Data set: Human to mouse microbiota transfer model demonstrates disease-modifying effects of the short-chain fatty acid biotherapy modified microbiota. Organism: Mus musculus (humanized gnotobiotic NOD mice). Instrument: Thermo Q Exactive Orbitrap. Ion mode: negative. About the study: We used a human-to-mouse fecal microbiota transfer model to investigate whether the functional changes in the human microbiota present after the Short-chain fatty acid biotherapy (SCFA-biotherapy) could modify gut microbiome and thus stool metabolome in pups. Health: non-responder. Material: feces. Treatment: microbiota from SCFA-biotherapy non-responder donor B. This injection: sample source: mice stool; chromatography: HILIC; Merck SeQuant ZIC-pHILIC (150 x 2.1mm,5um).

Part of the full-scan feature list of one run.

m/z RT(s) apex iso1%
321.061 336 3.0e5 -
344.182 336 3.0e5 -
329.067 338 2.9e5 -
169.098 339 3.8e5 -
288.155 340 8.3e5 -
281.128 341 4.3e5 -
121.058 341 2.8e5 -
277.156 342 3.8e5 -
114.056 342 2.8e5 -
234.110 342 2.7e5 -
223.134 343 3.1e5 -
666.058 343 2.7e5 -
409.222 344 2.7e5 -
515.122 345 3.6e5 -
491.367 348 2.6e5 -
243.171 349 1.1e6 -
291.144 349 4.9e5 -
287.056 349 3.5e5 -
239.129 350 7.7e5 -
305.125 350 3.8e5 -
287.093 351 2.7e5 -
520.335 352 3.0e5 -
211.134 352 2.6e5 -
327.106 353 3.0e5 -
272.093 354 7.7e5 -
345.134 355 3.3e5 -
298.069 355 6.2e5 -
330.203 355 5.4e5 -
263.140 355 4.8e5 -
332.114 355 3.0e5 -
243.124 356 9.2e5 -
261.127 356 5.7e5 -
220.062 356 5.1e5 -
338.089 356 3.7e5 -
216.033 356 3.3e5 -
115.076 357 1.0e6 -
352.104 357 3.5e5 -
321.097 357 3.5e5 -
175.097 357 3.4e5 -
229.108 357 3.2e5 -
303.072 357 2.9e5 -
167.071 357 2.8e5 -
257.148 357 2.8e5 -
255.135 357 2.7e5 -
315.098 358 5.9e5 -
297.061 358 4.9e5 -
281.139 358 3.8e5 -
316.167 358 3.6e5 -
361.140 358 3.4e5 -
232.063 358 3.3e5 -
202.108 358 3.0e5 -
364.187 358 2.9e5 -
385.113 358 2.9e5 -
303.090 359 1.3e6 -
217.072 359 1.2e6 -
163.040 359 7.3e5 -
202.128 359 3.4e5 -
304.118 359 2.9e5 -
232.138 359 2.6e5 -
224.093 360 9.5e5 -
299.056 360 3.6e5 -
312.108 360 3.3e5 -
392.135 360 3.0e5 -
288.055 360 2.9e5 -
305.067 360 2.9e5 -
304.083 360 2.9e5 -
343.151 360 2.8e5 -
249.042 360 2.7e5 -
87.009 360 2.6e5 -
267.051 361 1.2e6 -
209.082 361 1.0e6 -
301.056 361 9.8e5 -
270.049 361 4.8e5 -
318.167 361 4.1e5 -
287.127 361 2.7e5 -
299.128 362 4.8e5 -
307.071 362 4.5e5 -
150.019 362 3.5e5 -
266.103 362 3.4e5 -
121.058 362 3.4e5 -
189.077 362 3.3e5 -
170.082 362 3.0e5 -
396.128 362 2.7e5 -
267.030 363 7.9e5 -
362.124 363 2.8e5 -
338.070 363 2.7e5 -
354.119 364 3.6e5 -
318.098 364 3.1e5 -
207.066 364 3.0e5 -
251.104 364 2.7e5 -
269.046 365 2.7e6 -
229.155 365 2.3e6 14
285.062 365 1.0e6 -
243.051 365 9.1e5 -
183.066 365 4.2e5 -
322.128 365 3.6e5 -
301.119 365 2.9e5 -
343.103 365 9.1e5 -
144.045 365 8.3e5 -
203.129 365 5.1e5 -
181.050 365 5.1e5 -
327.104 365 5.1e5 -
235.061 365 4.6e5 -
249.149 365 3.2e5 -
308.077 365 3.1e5 -
368.134 365 3.1e5 -
116.907 365 3.1e5 -
118.904 365 3.0e5 -
371.097 365 2.8e5 -
141.056 365 2.6e5 -
256.065 366 1.9e6 -
237.040 366 1.7e6 14
131.071 366 1.7e6 -
343.213 366 1.6e6 21
378.119 366 1.4e6 15
250.157 366 1.0e6 39
377.196 366 1.0e6 26
349.139 366 9.3e5 -
223.061 366 7.9e5 -
151.040 366 6.7e5 -
389.192 366 6.2e5 -
300.193 366 6.1e5 -
208.061 366 6.0e5 -
116.050 366 6.0e5 -
289.111 366 5.6e5 -
257.148 366 5.4e5 -
273.170 366 5.3e5 -
153.019 366 5.2e5 -
255.087 366 5.1e5 -
345.228 366 4.4e5 -
357.214 366 4.2e5 -
281.114 366 3.6e5 -
235.118 366 3.3e5 -
226.108 366 3.2e5 -
215.092 366 2.8e5 -
193.016 366 2.7e5 -
284.077 366 2.6e5 -
121.029 367 2.7e6 9
165.055 367 2.7e6 -
203.056 367 1.1e6 -
221.045 367 9.8e5 -
297.146 367 8.3e5 -
259.082 367 6.5e5 -
305.125 367 4.5e5 -
637.308 367 4.5e5 -
353.172 367 3.9e5 -
427.232 367 3.3e5 -
350.172 367 3.0e5 -
176.038 367 2.8e5 -
150.056 367 2.7e5 -
314.124 367 2.7e5 -
159.030 367 2.7e5 -
215.049 368 1.1e6 -
353.049 368 6.0e5 -
247.119 368 5.2e5 -
137.061 368 4.1e5 -
263.070 368 3.8e5 -
351.108 368 3.3e5 -
191.056 368 3.3e5 -
161.082 368 3.1e5 -
305.087 368 2.9e5 -
298.093 368 2.8e5 -
300.108 368 2.8e5 -
206.082 368 2.7e5 -
225.040 369 3.9e5 -
164.035 369 3.8e5 -
254.066 369 3.1e5 -
265.091 370 9.1e5 -
279.135 370 3.0e5 -
315.144 371 2.9e5 -
236.092 371 2.9e5 -
340.103 371 2.9e5 -
369.118 371 2.7e5 -
212.056 371 2.6e5 -
188.093 373 3.4e5 -
258.144 374 5.0e5 -
247.082 374 2.8e5 -
271.071 375 3.6e5 -
275.078 375 2.9e5 -
291.049 377 6.3e5 -
565.283 378 4.4e5 -
94.980 379 1.5e6 -
305.044 379 3.5e5 -
253.022 379 3.3e5 -
100.985 380 2.0e6 -
282.640 380 1.7e6 -
228.059 380 3.1e5 -
242.066 382 3.8e5 -
217.119 382 3.8e5 -
233.093 382 2.8e5 -
332.062 383 3.0e5 -
144.975 384 8.7e5 -
122.967 401 3.9e5 -
184.968 402 3.1e5 -
166.957 405 2.9e5 -
188.939 410 3.1e5 -
106.041 413 1.4e6 -
304.117 427 7.0e5 37
135.971 433 1.2e6 -
106.041 435 1.9e6 -
109.040 435 3.3e5 -
145.051 435 3.2e5 -
107.036 435 2.8e5 -
108.996 437 4.5e5 -
500.309 440 5.6e5 -
284.267 440 3.1e5 -
94.980 441 1.6e6 -
203.129 442 3.0e5 -
171.139 443 2.7e5 -
143.108 444 7.8e5 -
199.170 444 5.0e5 -
569.301 444 3.7e5 -
323.124 445 2.3e6 -
294.179 445 6.7e5 -
375.290 447 3.7e5 -
194.997 447 3.1e5 -
94.980 448 1.8e6 -
227.201 448 1.8e6 -
239.140 448 4.0e5 -
315.099 448 3.5e5 -
281.130 449 1.9e6 43
221.154 449 4.6e5 -
259.664 449 2.8e5 -
485.326 450 1.4e6 -
323.626 450 1.1e6 -
112.985 450 6.1e5 -
531.299 450 5.1e5 -
255.134 450 4.8e5 -
294.148 450 4.5e5 -
378.200 450 7.7e5 -
284.647 450 7.4e5 -
425.289 450 5.0e5 -
129.092 450 4.7e5 -
264.138 451 2.2e6 -
349.141 451 2.0e6 -
273.170 451 1.9e6 -
611.255 451 1.2e6 -
276.138 451 1.0e6 -
327.217 451 8.1e5 -
285.112 451 7.8e5 -
409.223 451 7.6e5 -
298.635 451 6.7e5 -
277.156 451 6.2e5 -
516.303 451 4.9e5 -
91.022 451 4.8e5 -
942.509 451 4.1e5 -
619.296 451 3.9e5 -
116.934 452 2.2e6 -
389.270 452 1.3e6 -
235.619 452 9.7e5 -
471.241 452 9.6e5 -
261.134 452 8.9e5 -
371.229 452 7.3e5 -
170.976 452 7.2e5 -
492.292 452 6.7e5 -
214.094 452 5.7e5 -
565.323 452 5.6e5 -
164.113 452 5.1e5 -
379.212 452 4.8e5 -
391.177 452 4.1e5 -
403.097 453 7.6e5 -
368.080 453 4.3e5 -
123.902 454 2.1e6 -
556.326 454 1.9e6 -
487.305 454 1.5e6 -
243.171 454 1.5e6 -
151.058 455 3.1e6 -
462.298 455 1.6e6 -
125.900 455 1.4e6 -
277.122 455 1.4e6 -
480.308 455 1.3e6 -
527.344 455 1.1e6 -
167.035 456 3.0e6 -
233.093 456 2.6e6 -
235.028 456 2.6e6 -
289.039 456 2.5e6 -
292.083 456 2.4e6 -
389.163 456 2.0e6 -
235.061 456 1.8e6 -
339.071 456 1.6e6 -
309.097 456 1.6e6 -
164.048 456 1.3e6 -
265.144 457 2.3e6 -
201.077 457 2.3e6 -
365.087 457 2.1e6 -
306.098 457 2.1e6 -
421.160 457 2.1e6 -
123.045 457 2.0e6 -
299.127 457 1.9e6 -
250.108 457 1.6e6 -
241.119 457 1.4e6 -
227.093 457 1.4e6 -
540.256 458 3.0e6 -
377.087 458 2.9e6 -
338.124 458 2.9e6 -
124.040 458 2.9e6 -
355.103 458 2.9e6 -
279.135 458 2.8e6 -
141.019 458 2.7e6 -
396.129 458 2.7e6 -
289.165 458 2.5e6 -
513.176 458 2.4e6 -
167.071 458 2.4e6 -
340.140 458 2.4e6 -
299.076 458 2.4e6 -
340.103 458 2.2e6 -
345.098 458 2.2e6 -
222.077 458 2.2e6 -
397.112 458 2.2e6 -
350.172 458 2.1e6 -
192.066 458 2.1e6 -
436.283 458 2.1e6 -
376.104 458 2.0e6 -
499.198 458 2.0e6 -
322.093 458 2.0e6 -
223.109 458 2.0e6 -
297.098 458 2.0e6 -
212.092 458 1.9e6 -
280.082 458 1.9e6 -
371.097 458 1.9e6 -
511.159 458 1.9e6 -
493.160 458 1.9e6 -
236.056 458 1.9e6 -
182.046 458 1.8e6 -
297.061 458 1.8e6 -
525.175 458 1.8e6 -
208.061 458 1.8e6 -
349.093 458 1.7e6 -
285.098 458 1.7e6 -
195.086 458 1.7e6 -
310.129 458 1.6e6 -
275.103 458 1.6e6 -
320.114 458 1.6e6 -
183.066 458 1.6e6 -
85.029 458 1.5e6 -
207.066 458 1.5e6 -
284.112 458 1.5e6 -
284.078 458 1.5e6 -
361.093 458 1.5e6 -
339.108 458 1.3e6 -
367.248 458 1.2e6 -
337.139 458 1.2e6 -
373.113 458 1.2e6 -
233.044 458 1.1e6 -
128.035 459 3.1e6 -
154.062 459 3.1e6 -
515.300 459 3.1e6 -
248.058 459 3.0e6 -
427.233 459 3.0e6 -
127.040 459 3.0e6 -
131.071 459 3.0e6 -
312.108 459 2.9e6 -
367.212 459 2.9e6 -
169.050 459 2.9e6 -
337.092 459 2.9e6 -
347.114 459 2.9e6 -
259.130 459 2.8e6 -
379.249 459 2.8e6 -
348.109 459 2.8e6 -
210.126 459 2.7e6 -
379.103 459 2.6e6 -
255.087 459 2.6e6 -
289.129 459 2.6e6 -
204.091 459 2.6e6 -
357.118 459 2.6e6 -
290.103 459 2.6e6 -
159.030 459 2.5e6 -
178.041 459 2.5e6 -
166.059 459 2.5e6 -
209.046 459 2.5e6 -
621.265 459 2.5e6 -
297.145 459 2.4e6 -
368.134 459 2.4e6 -
273.098 459 2.4e6 -
393.166 459 2.4e6 -
339.156 459 2.4e6 -
421.259 459 2.3e6 -
153.056 459 2.3e6 -
350.088 459 2.3e6 -
281.067 459 2.3e6 -
152.083 459 2.3e6 -
385.113 459 2.2e6 -
432.242 459 2.2e6 -
350.124 459 2.1e6 -
343.176 459 2.1e6 -
231.087 459 2.1e6 -
254.067 459 2.1e6 -
581.278 459 2.0e6 -
281.115 459 2.0e6 -
300.109 459 2.0e6 -
320.134 459 2.0e6 -
266.067 459 2.0e6 -
236.092 459 2.0e6 -
383.098 459 1.9e6 -
351.217 459 1.9e6 -
318.066 459 1.9e6 -
364.104 459 1.8e6 -
450.225 459 1.8e6 -
280.118 459 1.8e6 -
209.082 459 1.7e6 -
